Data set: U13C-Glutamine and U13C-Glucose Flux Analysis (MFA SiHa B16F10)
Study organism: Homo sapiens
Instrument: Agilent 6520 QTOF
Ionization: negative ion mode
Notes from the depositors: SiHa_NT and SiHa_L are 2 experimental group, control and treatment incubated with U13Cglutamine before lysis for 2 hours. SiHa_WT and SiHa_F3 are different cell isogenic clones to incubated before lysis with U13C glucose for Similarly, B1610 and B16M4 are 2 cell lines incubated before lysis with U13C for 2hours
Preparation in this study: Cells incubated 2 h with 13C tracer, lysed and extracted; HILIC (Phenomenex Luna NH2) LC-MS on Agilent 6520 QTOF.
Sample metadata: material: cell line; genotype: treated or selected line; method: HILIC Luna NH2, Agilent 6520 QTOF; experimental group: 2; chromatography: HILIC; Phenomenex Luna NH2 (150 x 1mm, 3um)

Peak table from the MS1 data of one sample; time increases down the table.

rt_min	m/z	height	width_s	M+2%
17.17	328.615	1.2e3	12	-
17.17	991.693	1.1e3	15	-
17.17	273.012	1.1e3	11	-
17.19	398.858	2.9e3	26	-
17.19	334.873	2.9e3	23	-
17.19	394.841	2.0e3	26	-
17.19	198.916	1.6e3	16	-
17.19	659.234	1.3e3	14	-
17.19	376.847	1.3e3	27	-
17.19	514.947	1.3e3	32	-
17.20	436.970	2.7e3	25	-
17.20	354.856	2.4e3	33	-
17.20	96.971	1.7e3	20	-
17.20	456.828	1.4e3	33	-
17.20	290.884	1.2e3	23	-
17.20	330.988	1.1e3	12	-
17.20	566.175	1.0e3	21	-
17.22	305.061	1.7e3	5	-
17.22	260.916	1.6e3	33	-
17.24	272.091	2.5e3	31	-
17.24	296.880	1.8e3	26	-
17.24	316.869	1.6e3	27	-
17.24	177.030	1.5e3	9	-
17.24	128.036	1.1e3	17	-
17.25	312.980	1.8e3	11	-
17.25	473.842	1.1e3	57	-
17.27	276.882	1.3e3	10	-
17.27	490.798	1.2e3	34	-
17.27	134.933	1.2e3	90	-
17.29	334.870	2.1e3	11	-
17.29	288.911	1.9e3	55	-
17.29	275.100	1.8e3	8	-
17.29	410.817	1.3e3	23	-
17.30	261.072	2.1e3	19	-
17.32	214.922	2.4e3	9	-
17.32	216.922	1.9e3	7	-
17.32	414.863	1.5e3	9	-
17.34	479.139	1.7e3	20	-
17.35	314.895	1.4e3	5	-
17.35	257.923	1.3e3	27	-
17.35	479.145	1.3e3	12	-
17.37	192.070	1.5e3	79	-
17.39	275.105	1.7e3	22	-
17.40	195.034	2.4e3	49	-
17.40	212.913	2.2e3	16	-
17.40	196.991	1.6e3	17	-
17.40	198.912	1.2e3	11	-
17.40	117.930	1.1e3	13	-
17.40	229.049	1.1e3	20	-
17.40	232.063	1.1e3	48	-
17.42	159.892	1.5e3	13	-
17.42	348.856	1.1e3	10	-
17.44	159.895	1.7e3	18	-
17.45	193.053	1.6e3	11	-
17.45	351.859	1.3e3	16	-
17.45	261.127	1.0e3	16	-
17.47	285.079	2.9e3	11	-
17.47	305.086	1.5e3	6	-
17.47	461.290	1.2e3	71	-
17.49	248.973	3.0e3	63	-
17.50	177.036	1.6e3	16	-
17.50	276.882	1.2e3	6	-
17.52	253.020	2.3e3	40	-
17.52	188.938	1.3e3	16	-
17.52	358.880	1.2e3	23	-
17.54	271.098	1.6e3	40	-
17.55	305.090	1.7e3	15	-
17.55	175.954	1.2e3	12	-
17.59	289.069	1.5e3	13	-
17.59	255.236	1.3e3	8	-
17.59	175.957	1.1e3	12	-
17.60	475.302	1.3e3	32	-
17.62	307.084	2.4e3	13	-
17.65	196.994	2.1e3	47	-
17.65	304.081	1.6e3	12	-
17.65	193.058	1.2e3	5	-
17.69	259.922	1.4e3	101	-
17.69	473.286	1.2e3	26	-
17.70	220.891	2.0e3	10	-
17.70	983.001	1.5e3	338	-
17.70	216.920	1.5e3	14	-
17.70	261.127	1.2e3	6	-
17.70	146.033	1.1e3	31	-
17.72	254.903	2.6e3	40	-
17.72	416.269	1.9e3	281	-
17.72	289.065	1.5e3	32	-
17.74	176.930	3.0e3	108	-
17.74	192.954	1.6e3	6	-
17.74	188.933	1.2e3	11	-
17.74	404.231	1.1e3	62	-
17.75	188.904	2.0e3	15	-
17.75	271.098	1.7e3	32	-
17.77	134.973	2.0e3	195	-
17.77	150.941	1.7e3	59	-
17.77	271.879	1.1e3	7	-
17.79	314.871	1.2e3	8	-
17.79	314.927	1.1e3	9	-
17.80	270.930	2.5e3	27	-
17.80	332.867	1.3e3	21	-
17.80	353.857	1.3e3	36	-
